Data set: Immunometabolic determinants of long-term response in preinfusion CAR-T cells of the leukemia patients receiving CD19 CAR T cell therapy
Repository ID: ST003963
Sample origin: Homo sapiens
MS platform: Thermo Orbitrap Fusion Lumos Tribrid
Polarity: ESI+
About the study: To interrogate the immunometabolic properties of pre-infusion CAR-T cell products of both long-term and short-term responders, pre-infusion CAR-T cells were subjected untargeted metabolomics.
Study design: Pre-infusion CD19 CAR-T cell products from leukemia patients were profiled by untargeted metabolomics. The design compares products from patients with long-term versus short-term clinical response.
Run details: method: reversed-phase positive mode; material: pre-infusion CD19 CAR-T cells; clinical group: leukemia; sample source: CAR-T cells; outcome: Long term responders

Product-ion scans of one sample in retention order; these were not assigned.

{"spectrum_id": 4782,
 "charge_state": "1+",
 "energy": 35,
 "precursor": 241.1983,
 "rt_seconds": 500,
 "moz": [62.990, 75.026, 93.037, 115.057, 116.052, 213.167, 241.199],
 "intensity": [2, 69, 100, 4, 21, 4, 29]}

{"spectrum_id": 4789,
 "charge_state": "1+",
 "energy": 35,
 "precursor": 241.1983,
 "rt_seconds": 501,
 "moz": [59.031, 75.026, 76.026, 76.029, 77.042, 93.037, 94.036, 94.040, 115.057, 116.053, 116.057, 117.052, 214.170],
 "intensity": [3, 79, 30, 11, 3, 100, 38, 17, 4, 7, 2, 2, 4]}

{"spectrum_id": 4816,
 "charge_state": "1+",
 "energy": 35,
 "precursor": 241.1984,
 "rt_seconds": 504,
 "moz": [62.990, 75.026, 77.042, 93.037, 115.057, 116.053, 213.167, 241.199],
 "intensity": [2, 68, 2, 100, 5, 20, 4, 32]}

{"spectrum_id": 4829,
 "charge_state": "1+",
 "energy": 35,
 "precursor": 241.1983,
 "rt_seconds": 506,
 "moz": [59.031, 75.026, 76.026, 76.029, 77.042, 93.037, 94.036, 94.040, 115.057, 116.053, 117.052, 214.170],
 "intensity": [3, 83, 29, 10, 2, 100, 40, 15, 4, 7, 3, 5]}

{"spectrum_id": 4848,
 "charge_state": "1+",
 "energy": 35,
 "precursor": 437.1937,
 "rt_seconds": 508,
 "moz": [303.120, 437.194],
 "intensity": [6, 100]}

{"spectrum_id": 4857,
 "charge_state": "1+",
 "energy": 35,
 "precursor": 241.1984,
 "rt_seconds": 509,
 "moz": [75.026, 93.037, 115.057, 116.052, 213.167, 241.199],
 "intensity": [68, 100, 5, 24, 5, 38]}

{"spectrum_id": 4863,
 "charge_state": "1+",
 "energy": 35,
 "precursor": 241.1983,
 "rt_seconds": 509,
 "moz": [59.031, 62.990, 75.026, 76.026, 76.029, 77.042, 93.037, 94.036, 94.040, 115.057, 116.053, 117.052, 214.170],
 "intensity": [2, 2, 75, 30, 10, 2, 100, 39, 16, 4, 9, 3, 6]}

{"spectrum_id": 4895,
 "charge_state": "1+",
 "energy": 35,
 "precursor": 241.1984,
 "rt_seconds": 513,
 "moz": [62.990, 75.026, 93.037, 115.057, 116.053, 119.052, 213.167, 241.199],
 "intensity": [2, 81, 100, 6, 25, 2, 6, 43]}

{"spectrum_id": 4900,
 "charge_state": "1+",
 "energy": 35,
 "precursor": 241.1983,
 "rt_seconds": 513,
 "moz": [75.026, 76.026, 76.029, 93.037, 94.036, 94.040, 115.057, 116.053, 116.061, 117.052, 117.056, 214.169],
 "intensity": [62, 23, 10, 100, 39, 16, 4, 20, 3, 8, 3, 5]}

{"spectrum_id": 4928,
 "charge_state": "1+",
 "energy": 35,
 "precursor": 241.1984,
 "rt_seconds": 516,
 "moz": [62.990, 75.026, 77.042, 93.037, 115.057, 116.053, 213.167, 241.199],
 "intensity": [2, 83, 2, 100, 6, 26, 6, 44]}

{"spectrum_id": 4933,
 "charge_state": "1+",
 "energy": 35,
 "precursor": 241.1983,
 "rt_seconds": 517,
 "moz": [75.026, 76.026, 76.029, 93.037, 94.036, 94.040, 115.057, 116.053, 117.052, 117.056, 214.170],
 "intensity": [61, 22, 9, 100, 39, 17, 4, 19, 6, 3, 5]}

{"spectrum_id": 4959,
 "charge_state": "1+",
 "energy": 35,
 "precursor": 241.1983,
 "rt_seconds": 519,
 "moz": [62.990, 75.026, 93.037, 115.057, 116.053, 213.167, 241.199],
 "intensity": [2, 89, 100, 8, 28, 7, 45]}

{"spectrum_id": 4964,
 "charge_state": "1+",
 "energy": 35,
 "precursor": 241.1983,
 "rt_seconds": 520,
 "moz": [59.031, 62.990, 75.026, 76.026, 76.029, 77.042, 93.037, 94.036, 94.040, 115.057, 116.053, 117.052, 117.056, 214.170],
 "intensity": [2, 2, 65, 24, 11, 2, 100, 39, 17, 5, 24, 7, 3, 7]}

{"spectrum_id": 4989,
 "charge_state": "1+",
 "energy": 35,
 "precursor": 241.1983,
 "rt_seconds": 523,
 "moz": [62.990, 75.026, 93.037, 115.057, 116.053, 119.052, 213.167, 241.199],
 "intensity": [3, 97, 100, 9, 32, 2, 10, 56]}

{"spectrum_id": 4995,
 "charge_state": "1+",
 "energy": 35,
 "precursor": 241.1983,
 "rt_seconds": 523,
 "moz": [62.990, 75.026, 76.026, 76.029, 77.042, 93.037, 94.036, 94.040, 115.057, 116.053, 116.061, 117.052, 117.056, 214.170],
 "intensity": [3, 75, 28, 11, 2, 100, 39, 16, 6, 24, 4, 10, 3, 7]}

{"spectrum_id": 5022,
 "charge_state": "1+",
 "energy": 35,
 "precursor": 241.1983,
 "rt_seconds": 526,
 "moz": [75.026, 93.037, 115.057, 116.053, 119.052, 213.167, 241.199],
 "intensity": [100, 97, 10, 31, 3, 10, 53]}

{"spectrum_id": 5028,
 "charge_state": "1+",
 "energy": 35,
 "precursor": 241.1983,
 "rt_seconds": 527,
 "moz": [62.990, 69.070, 75.026, 76.026, 76.029, 77.042, 93.037, 94.036, 94.040, 111.047, 115.057, 116.053, 116.061, 117.052, 117.056, 119.052, 214.170],
 "intensity": [3, 2, 91, 36, 16, 2, 100, 37, 15, 2, 6, 29, 4, 11, 5, 2, 11]}

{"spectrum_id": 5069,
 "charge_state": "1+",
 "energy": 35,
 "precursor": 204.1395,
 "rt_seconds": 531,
 "moz": [97.921, 107.073, 120.081, 147.068, 161.084, 174.091, 188.107, 189.115, 194.174, 204.139],
 "intensity": [1, 1, 1, 1, 1, 6, 21, 20, 1, 100]}

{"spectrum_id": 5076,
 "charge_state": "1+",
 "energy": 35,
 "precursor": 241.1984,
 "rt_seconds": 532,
 "moz": [75.026, 93.037, 115.057, 116.053, 119.052, 129.073, 213.167, 241.199],
 "intensity": [91, 100, 12, 32, 3, 2, 11, 70]}

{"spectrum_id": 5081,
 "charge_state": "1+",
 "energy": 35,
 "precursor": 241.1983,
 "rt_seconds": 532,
 "moz": [75.026, 76.026, 76.029, 77.042, 93.037, 94.036, 94.040, 115.057, 116.053, 116.057, 116.061, 117.052, 117.056, 119.052, 214.170, 224.191],
 "intensity": [65, 25, 10, 2, 100, 40, 17, 7, 22, 3, 3, 10, 3, 2, 9, 3]}

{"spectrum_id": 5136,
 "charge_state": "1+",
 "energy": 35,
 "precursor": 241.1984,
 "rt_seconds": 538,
 "moz": [55.054, 59.031, 62.990, 75.026, 77.042, 93.037, 115.057, 116.053, 119.052, 129.073, 133.068, 213.167, 241.199],
 "intensity": [2, 2, 3, 89, 2, 100, 19, 30, 5, 4, 2, 15, 90]}

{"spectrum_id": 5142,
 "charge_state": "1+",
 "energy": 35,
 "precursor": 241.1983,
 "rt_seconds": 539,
 "moz": [55.054, 59.031, 75.026, 76.026, 76.029, 93.037, 94.036, 94.040, 115.057, 116.053, 116.057, 116.061, 117.052, 117.056, 119.052, 129.073, 213.167, 214.170],
 "intensity": [3, 2, 83, 30, 11, 100, 40, 18, 16, 31, 5, 7, 10, 4, 4, 2, 2, 18]}

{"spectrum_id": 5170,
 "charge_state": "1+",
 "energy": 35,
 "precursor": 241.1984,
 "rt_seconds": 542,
 "moz": [55.054, 59.031, 75.026, 77.042, 93.037, 95.085, 115.057, 116.052, 119.052, 129.073, 133.068, 213.167, 231.178, 241.199],
 "intensity": [3, 2, 74, 2, 100, 2, 23, 23, 6, 4, 3, 19, 2, 93]}

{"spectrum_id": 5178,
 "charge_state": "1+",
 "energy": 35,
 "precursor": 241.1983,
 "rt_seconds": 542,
 "moz": [55.054, 59.031, 75.026, 76.026, 76.029, 77.042, 93.037, 94.036, 94.040, 115.057, 116.053, 116.057, 116.061, 119.052, 129.073, 133.068, 213.168, 214.170],
 "intensity": [4, 3, 100, 37, 18, 2, 83, 34, 13, 19, 6, 7, 7, 4, 3, 3, 5, 23]}

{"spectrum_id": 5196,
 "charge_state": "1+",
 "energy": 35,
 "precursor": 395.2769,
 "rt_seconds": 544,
 "moz": [85.005, 106.954, 139.004, 161.066, 395.277],
 "intensity": [1, 1, 1, 1, 100]}

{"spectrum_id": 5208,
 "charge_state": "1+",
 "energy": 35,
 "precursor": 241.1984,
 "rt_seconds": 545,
 "moz": [55.054, 59.031, 61.010, 62.990, 75.026, 77.042, 81.070, 93.037, 95.085, 107.052, 115.057, 116.053, 119.052, 129.073, 133.068, 213.167, 231.178, 241.199],
 "intensity": [2, 2, 2, 1, 62, 2, 1, 65, 2, 2, 23, 21, 6, 4, 2, 20, 3, 100]}

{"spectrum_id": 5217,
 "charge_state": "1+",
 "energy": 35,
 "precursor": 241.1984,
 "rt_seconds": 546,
 "moz": [55.054, 59.031, 75.026, 76.026, 76.029, 93.037, 94.036, 94.040, 115.057, 116.053, 116.057, 116.061, 119.052, 120.056, 129.073, 130.073, 213.168, 214.170],
 "intensity": [7, 4, 90, 36, 14, 100, 40, 17, 27, 8, 14, 12, 6, 4, 5, 4, 5, 29]}

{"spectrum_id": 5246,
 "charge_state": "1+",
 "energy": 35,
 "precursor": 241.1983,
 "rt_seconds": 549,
 "moz": [55.054, 59.031, 61.010, 69.070, 75.026, 77.042, 81.070, 93.037, 95.085, 107.052, 115.057, 116.053, 119.052, 129.073, 133.068, 213.167, 231.178, 241.199],
 "intensity": [3, 2, 2, 2, 53, 2, 1, 55, 1, 1, 26, 17, 7, 4, 3, 21, 2, 100]}

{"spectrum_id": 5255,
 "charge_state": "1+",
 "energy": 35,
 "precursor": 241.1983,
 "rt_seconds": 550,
 "moz": [55.054, 59.031, 69.070, 75.026, 76.026, 76.029, 93.037, 94.036, 94.040, 115.057, 116.053, 116.057, 116.061, 119.052, 129.073, 133.068, 214.170, 232.180],
 "intensity": [7, 4, 4, 89, 29, 15, 100, 33, 14, 33, 8, 14, 16, 9, 5, 4, 33, 5]}

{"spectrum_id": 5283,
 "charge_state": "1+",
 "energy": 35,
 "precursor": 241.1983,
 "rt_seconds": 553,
 "moz": [55.054, 59.031, 61.010, 69.070, 75.026, 77.042, 81.070, 93.037, 95.085, 107.052, 115.057, 116.053, 119.052, 129.073, 133.068, 213.167, 231.178, 241.199],
 "intensity": [3, 2, 2, 2, 52, 2, 2, 62, 2, 2, 34, 17, 6, 4, 4, 19, 2, 100]}

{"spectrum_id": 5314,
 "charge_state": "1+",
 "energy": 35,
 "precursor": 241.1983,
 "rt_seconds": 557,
 "moz": [55.054, 59.031, 61.010, 69.070, 75.026, 77.042, 81.070, 93.037, 95.085, 107.052, 115.057, 116.053, 119.052, 129.073, 133.068, 213.167, 231.178, 241.199],
 "intensity": [3, 2, 2, 2, 47, 2, 2, 59, 2, 1, 31, 14, 5, 3, 3, 16, 2, 100]}

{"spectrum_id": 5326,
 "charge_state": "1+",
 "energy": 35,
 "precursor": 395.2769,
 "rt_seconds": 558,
 "moz": [109.101, 123.117, 137.096, 172.971, 232.814, 248.931, 355.070, 395.277],
 "intensity": [1, 1, 1, 1, 1, 1, 1, 100]}

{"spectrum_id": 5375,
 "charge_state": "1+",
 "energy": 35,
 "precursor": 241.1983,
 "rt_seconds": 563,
 "moz": [55.054, 59.031, 61.010, 69.070, 75.026, 77.042, 81.070, 93.036, 95.085, 115.057, 116.052, 119.052, 129.073, 133.068, 213.167, 241.199],
 "intensity": [2, 3, 2, 2, 73, 2, 2, 79, 2, 33, 7, 4, 3, 3, 10, 100]}

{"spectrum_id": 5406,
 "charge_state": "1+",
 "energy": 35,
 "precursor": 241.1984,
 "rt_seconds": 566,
 "moz": [55.054, 59.031, 75.026, 77.042, 93.037, 115.057, 116.052, 119.052, 129.073, 213.167, 241.199],
 "intensity": [2, 2, 77, 2, 100, 17, 7, 4, 3, 11, 80]}

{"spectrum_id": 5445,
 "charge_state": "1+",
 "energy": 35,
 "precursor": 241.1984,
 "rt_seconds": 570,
 "moz": [55.054, 59.031, 75.026, 77.042, 81.070, 93.037, 95.085, 115.057, 116.053, 119.052, 200.093, 213.167, 241.199],
 "intensity": [3, 3, 85, 3, 3, 100, 2, 19, 8, 4, 3, 13, 60]}

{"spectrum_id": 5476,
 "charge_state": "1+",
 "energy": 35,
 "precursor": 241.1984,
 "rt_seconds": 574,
 "moz": [55.054, 59.031, 62.990, 67.054, 69.070, 75.026, 77.042, 81.070, 93.036, 95.085, 115.057, 116.053, 119.053, 129.073, 200.093, 208.107, 213.167, 241.199],
 "intensity": [3, 4, 2, 2, 4, 91, 2, 3, 100, 4, 13, 8, 4, 3, 3, 2, 10, 61]}

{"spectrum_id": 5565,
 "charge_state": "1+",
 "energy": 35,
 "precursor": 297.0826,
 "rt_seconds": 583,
 "moz": [73.047, 91.057, 109.101, 137.066, 196.133, 209.012, 223.028, 225.043, 227.023, 229.002, 252.196, 256.264, 265.020, 266.999, 279.233, 281.051, 283.031, 285.011],
 "intensity": [30, 21, 4, 3, 4, 5, 3, 29, 7, 4, 3, 7, 22, 88, 3, 100, 77, 4]}

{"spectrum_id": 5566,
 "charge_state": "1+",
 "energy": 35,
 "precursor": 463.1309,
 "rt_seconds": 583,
 "moz": [73.047, 91.057, 149.045, 167.056, 209.012, 223.064, 225.043, 227.023, 265.019, 266.998, 281.052, 283.031, 285.010, 297.083, 299.062, 355.070, 359.029, 371.102],
 "intensity": [16, 11, 18, 14, 5, 86, 98, 9, 4, 5, 44, 18, 20, 21, 100, 31, 7, 8]}

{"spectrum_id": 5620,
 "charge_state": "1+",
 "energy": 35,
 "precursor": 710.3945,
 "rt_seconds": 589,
 "moz": [90.628, 178.286, 308.142],
 "intensity": [9, 100, 8]}

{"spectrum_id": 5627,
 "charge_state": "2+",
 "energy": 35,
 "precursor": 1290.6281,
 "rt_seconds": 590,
 "moz": [337.024, 393.087, 469.118, 525.181, 581.244, 582.246, 637.306, 638.309, 654.332, 1273.602],
 "intensity": [11, 11, 6, 24, 59, 3, 100, 4, 3, 4]}

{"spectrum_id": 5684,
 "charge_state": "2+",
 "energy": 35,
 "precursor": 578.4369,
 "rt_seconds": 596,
 "moz": [115.075, 117.091, 137.107, 157.122, 175.133, 178.281, 204.154, 211.801, 233.175, 251.186, 262.196, 291.217, 309.230, 349.260, 367.270, 407.301, 444.587, 465.342],
 "intensity": [45, 66, 15, 20, 100, 27, 23, 15, 73, 17, 20, 55, 15, 27, 19, 25, 16, 30]}

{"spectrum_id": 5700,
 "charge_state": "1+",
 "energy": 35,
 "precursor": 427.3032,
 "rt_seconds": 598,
 "moz": [427.235, 427.303, 427.372],
 "intensity": [1, 100, 1]}

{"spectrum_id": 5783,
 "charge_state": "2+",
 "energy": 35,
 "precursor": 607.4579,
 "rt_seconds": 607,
 "moz": [115.075, 117.091, 149.607, 149.616, 149.625, 149.634, 157.122, 175.133, 178.285, 233.175, 262.196, 291.217, 309.228, 349.259, 367.271, 407.301, 495.267, 523.385],
 "intensity": [39, 74, 41, 60, 65, 39, 39, 100, 27, 93, 30, 59, 26, 27, 27, 47, 30, 30]}

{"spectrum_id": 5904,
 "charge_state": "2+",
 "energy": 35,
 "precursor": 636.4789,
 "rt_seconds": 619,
 "moz": [115.075, 117.091, 149.603, 149.612, 149.621, 149.630, 149.638, 157.122, 175.133, 233.175, 262.196, 291.217, 320.239, 349.259, 367.270, 407.302, 523.385, 628.468],
 "intensity": [45, 67, 22, 40, 57, 43, 27, 28, 85, 100, 21, 56, 19, 39, 20, 43, 20, 20]}

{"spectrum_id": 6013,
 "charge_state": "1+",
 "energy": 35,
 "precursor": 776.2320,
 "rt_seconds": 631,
 "moz": [91.057, 149.045, 167.055, 184.074, 223.064, 225.043, 268.979, 281.051, 285.010, 297.083, 299.062, 341.018, 355.070, 359.029, 371.102, 429.089, 445.121, 503.109],
 "intensity": [16, 18, 12, 19, 30, 35, 9, 26, 70, 12, 73, 12, 100, 51, 60, 36, 29, 12]}

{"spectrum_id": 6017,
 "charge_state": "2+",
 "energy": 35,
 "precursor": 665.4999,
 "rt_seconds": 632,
 "moz": [117.091, 157.123, 175.133, 178.282, 178.292, 233.175, 262.196, 291.218, 349.259, 367.270, 407.302, 425.312, 465.341, 483.355, 497.273, 591.360, 609.398, 647.427],
 "intensity": [63, 34, 98, 79, 18, 100, 35, 50, 38, 26, 44, 18, 21, 19, 24, 19, 24, 44]}

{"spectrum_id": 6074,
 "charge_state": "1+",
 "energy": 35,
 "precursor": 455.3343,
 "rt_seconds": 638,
 "moz": [455.335, 455.411],
 "intensity": [100, 1]}

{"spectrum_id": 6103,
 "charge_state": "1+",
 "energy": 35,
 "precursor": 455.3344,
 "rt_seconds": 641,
 "moz": [68.999, 71.040, 103.122, 123.108, 138.029, 166.152, 455.335],
 "intensity": [1, 1, 1, 1, 1, 1, 100]}

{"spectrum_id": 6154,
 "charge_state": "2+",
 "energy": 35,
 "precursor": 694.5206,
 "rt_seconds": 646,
 "moz": [157.122, 175.133, 178.281, 178.289, 184.074, 233.175, 241.688, 262.197, 291.218, 349.260, 367.271, 407.302, 425.312, 465.342, 483.354, 523.384, 558.422, 1105.685],
 "intensity": [26, 100, 16, 20, 12, 73, 16, 31, 30, 42, 22, 26, 22, 27, 22, 21, 13, 12]}

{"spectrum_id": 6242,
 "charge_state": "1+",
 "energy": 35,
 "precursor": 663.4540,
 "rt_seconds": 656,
 "moz": [251.047, 327.079, 383.141, 439.204, 495.267, 551.330, 607.392, 663.455],
 "intensity": [3, 36, 52, 63, 100, 40, 57, 41]}

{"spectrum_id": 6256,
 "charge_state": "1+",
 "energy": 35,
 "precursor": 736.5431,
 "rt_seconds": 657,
 "moz": [87.922, 113.848, 184.067, 184.075, 185.078, 251.851, 251.865],
 "intensity": [23, 27, 35, 100, 39, 24, 30]}

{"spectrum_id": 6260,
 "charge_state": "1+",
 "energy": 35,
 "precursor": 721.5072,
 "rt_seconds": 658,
 "moz": [104.864, 183.804, 184.075, 185.078, 228.030, 404.452, 460.170, 495.714, 587.931, 721.515],
 "intensity": [17, 16, 100, 23, 20, 19, 20, 19, 20, 54]}

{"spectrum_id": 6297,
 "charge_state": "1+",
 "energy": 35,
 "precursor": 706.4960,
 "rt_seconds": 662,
 "moz": [91.058, 184.075, 223.066, 225.045, 251.048, 281.053, 285.012, 299.064, 327.081, 355.073, 371.105, 383.144, 439.208, 441.215, 495.271, 551.334, 607.397, 663.460],
 "intensity": [3, 9, 5, 5, 3, 3, 7, 5, 21, 7, 6, 41, 62, 2, 99, 48, 41, 100]}

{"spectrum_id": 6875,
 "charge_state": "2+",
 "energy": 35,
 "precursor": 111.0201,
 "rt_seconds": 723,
 "moz": [57.935, 70.065, 75.935, 78.999, 79.498, 83.060, 88.004, 88.503, 97.009, 98.961, 99.512, 100.011, 115.964, 116.962, 116.972, 133.975, 134.973, 138.980],
 "intensity": [7, 22, 5, 8, 19, 4, 100, 69, 24, 9, 19, 11, 77, 45, 25, 25, 7, 4]}

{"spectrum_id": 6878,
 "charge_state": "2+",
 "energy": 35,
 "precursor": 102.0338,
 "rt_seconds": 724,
 "moz": [56.049, 56.965, 58.065, 58.504, 59.060, 60.044, 60.064, 61.028, 61.040, 67.510, 70.012, 76.515, 79.018, 85.520, 88.023, 90.526, 97.028, 99.531],
 "intensity": [5, 93, 4, 8, 7, 9, 3, 6, 7, 45, 4, 81, 47, 14, 100, 13, 12, 28]}

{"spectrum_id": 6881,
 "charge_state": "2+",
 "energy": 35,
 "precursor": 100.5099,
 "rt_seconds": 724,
 "moz": [55.054, 56.049, 57.045, 58.053, 58.065, 59.031, 59.049, 59.060, 60.044, 72.044, 72.068, 75.026, 77.042, 79.021, 83.013, 83.024, 93.037, 178.283],
 "intensity": [8, 11, 11, 51, 10, 9, 16, 100, 77, 11, 54, 8, 18, 7, 8, 13, 9, 9]}

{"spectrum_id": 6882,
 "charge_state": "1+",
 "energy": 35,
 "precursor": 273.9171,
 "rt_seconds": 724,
 "moz": [84.070, 84.960, 129.959, 165.024, 166.155, 196.047, 196.113],
 "intensity": [39, 100, 40, 43, 47, 43, 50]}

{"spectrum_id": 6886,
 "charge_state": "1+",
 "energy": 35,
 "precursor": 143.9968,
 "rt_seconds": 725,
 "moz": [56.965, 58.961, 59.006, 59.060, 61.007, 61.928, 68.011, 70.012, 71.010, 79.018, 80.016, 82.022, 84.960, 88.023, 91.027, 98.060, 102.954, 120.965],
 "intensity": [65, 4, 8, 4, 6, 11, 7, 55, 4, 100, 8, 4, 3, 20, 10, 5, 4, 13]}

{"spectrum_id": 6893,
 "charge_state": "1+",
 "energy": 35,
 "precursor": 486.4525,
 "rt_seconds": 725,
 "moz": [75.026, 92.053, 93.037, 149.045, 151.024, 151.042, 167.055, 169.035, 240.214, 242.230, 245.230, 303.219, 316.249, 319.250, 321.229, 439.846, 470.423, 486.453],
 "intensity": [5, 4, 3, 100, 5, 3, 68, 6, 3, 35, 3, 3, 8, 8, 6, 3, 8, 52]}

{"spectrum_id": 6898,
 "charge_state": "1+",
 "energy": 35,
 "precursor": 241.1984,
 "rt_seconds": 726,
 "moz": [59.031, 75.026, 77.042, 93.037, 115.057, 116.053, 119.052, 213.167, 241.199],
 "intensity": [3, 77, 3, 100, 13, 7, 3, 11, 54]}

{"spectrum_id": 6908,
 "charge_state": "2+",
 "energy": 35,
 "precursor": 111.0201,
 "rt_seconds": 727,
 "moz": [70.065, 72.937, 79.498, 83.060, 87.004, 87.506, 88.004, 88.503, 94.065, 97.009, 98.961, 99.512, 100.011, 113.964, 115.964, 116.962, 116.972, 133.975],
 "intensity": [37, 8, 13, 19, 17, 11, 100, 68, 9, 34, 9, 16, 13, 25, 79, 42, 24, 21]}

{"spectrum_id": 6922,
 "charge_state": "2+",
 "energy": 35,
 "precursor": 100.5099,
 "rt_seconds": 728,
 "moz": [55.042, 58.052, 59.060, 60.044, 72.068, 77.042],
 "intensity": [5, 95, 12, 14, 100, 2]}

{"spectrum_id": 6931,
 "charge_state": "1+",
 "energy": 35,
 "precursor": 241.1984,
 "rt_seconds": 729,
 "moz": [55.054, 75.026, 77.042, 93.037, 111.047, 115.057, 116.052, 119.052, 213.167, 241.199],
 "intensity": [3, 65, 2, 100, 3, 11, 18, 4, 7, 45]}

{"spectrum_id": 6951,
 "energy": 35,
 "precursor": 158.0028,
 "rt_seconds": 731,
 "moz": [60.986, 63.002, 69.070, 74.938, 75.935, 78.997, 87.044, 95.086, 97.008, 99.055, 106.992, 112.076, 113.071, 120.024, 125.003, 130.008, 148.019, 158.003],
 "intensity": [11, 4, 2, 2, 2, 58, 2, 3, 100, 2, 89, 3, 3, 4, 74, 4, 3, 4]}

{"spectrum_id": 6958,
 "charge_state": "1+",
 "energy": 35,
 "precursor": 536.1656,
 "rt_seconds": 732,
 "moz": [73.047, 91.057, 149.045, 167.055, 221.085, 223.064, 225.043, 239.096, 281.051, 283.031, 299.062, 341.019, 344.977, 359.029, 415.037, 503.109, 519.139, 536.167],
 "intensity": [8, 7, 25, 18, 4, 4, 6, 5, 34, 8, 100, 3, 21, 9, 18, 21, 7, 4]}

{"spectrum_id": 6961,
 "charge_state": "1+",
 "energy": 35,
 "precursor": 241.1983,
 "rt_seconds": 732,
 "moz": [55.054, 59.031, 62.990, 75.026, 77.042, 81.070, 93.036, 115.057, 116.052, 119.052, 213.167, 241.199],
 "intensity": [2, 2, 2, 77, 2, 2, 100, 11, 5, 3, 9, 45]}

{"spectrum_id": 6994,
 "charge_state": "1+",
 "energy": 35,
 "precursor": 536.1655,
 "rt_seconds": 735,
 "moz": [73.047, 91.057, 149.045, 167.055, 221.084, 223.064, 225.043, 239.096, 265.019, 281.051, 283.031, 299.062, 344.977, 359.029, 415.037, 503.110, 519.141, 536.168],
 "intensity": [13, 5, 26, 18, 5, 4, 5, 5, 4, 34, 5, 100, 19, 9, 19, 22, 7, 4]}

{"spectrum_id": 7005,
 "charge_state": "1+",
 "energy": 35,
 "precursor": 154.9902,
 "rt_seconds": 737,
 "moz": [56.049, 70.065, 72.081, 72.937, 81.070, 87.044, 90.948, 95.086, 98.071, 108.958, 111.055, 112.087, 113.082, 113.964, 114.103, 127.087, 131.974, 137.071],
 "intensity": [2, 3, 2, 100, 3, 3, 49, 2, 2, 3, 3, 5, 2, 90, 3, 2, 14, 2]}

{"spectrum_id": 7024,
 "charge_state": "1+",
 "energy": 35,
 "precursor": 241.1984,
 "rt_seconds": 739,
 "moz": [59.031, 75.026, 77.042, 81.070, 93.037, 115.057, 116.053, 119.052, 129.073, 148.977, 213.167, 241.199],
 "intensity": [2, 60, 2, 2, 100, 8, 14, 2, 3, 2, 7, 54]}

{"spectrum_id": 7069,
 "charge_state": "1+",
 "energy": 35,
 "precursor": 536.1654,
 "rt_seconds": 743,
 "moz": [73.047, 91.057, 133.028, 149.045, 167.055, 221.085, 223.064, 225.043, 239.095, 281.051, 283.031, 299.062, 344.977, 359.029, 415.038, 503.109, 519.141, 536.165],
 "intensity": [11, 6, 2, 27, 16, 5, 6, 6, 6, 37, 8, 100, 19, 9, 18, 26, 12, 5]}

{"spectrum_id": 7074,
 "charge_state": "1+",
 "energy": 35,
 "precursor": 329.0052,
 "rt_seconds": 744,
 "moz": [98.984, 149.045, 167.056, 174.992, 176.990, 208.883, 252.999, 264.874],
 "intensity": [100, 4, 5, 9, 5, 3, 2, 2]}

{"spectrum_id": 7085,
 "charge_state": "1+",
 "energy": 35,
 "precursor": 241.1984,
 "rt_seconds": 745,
 "moz": [59.031, 75.026, 77.042, 93.037, 95.085, 115.057, 116.053, 119.052, 213.167, 241.199],
 "intensity": [2, 81, 2, 100, 3, 10, 5, 3, 9, 46]}

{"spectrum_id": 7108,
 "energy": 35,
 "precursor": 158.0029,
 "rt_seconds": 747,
 "moz": [60.986, 63.002, 70.065, 78.997, 87.044, 93.946, 95.086, 97.008, 102.013, 106.992, 112.076, 112.112, 116.962, 120.024, 125.003, 130.008, 140.071, 158.003],
 "intensity": [11, 2, 2, 52, 4, 2, 3, 100, 2, 89, 6, 3, 2, 2, 68, 3, 2, 4]}

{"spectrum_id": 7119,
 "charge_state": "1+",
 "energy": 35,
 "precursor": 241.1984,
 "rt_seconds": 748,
 "moz": [55.054, 59.031, 75.026, 93.037, 95.085, 109.101, 115.057, 116.053, 119.052, 129.073, 130.966, 213.167, 241.199],
 "intensity": [2, 3, 84, 100, 3, 2, 10, 3, 3, 2, 2, 6, 46]}
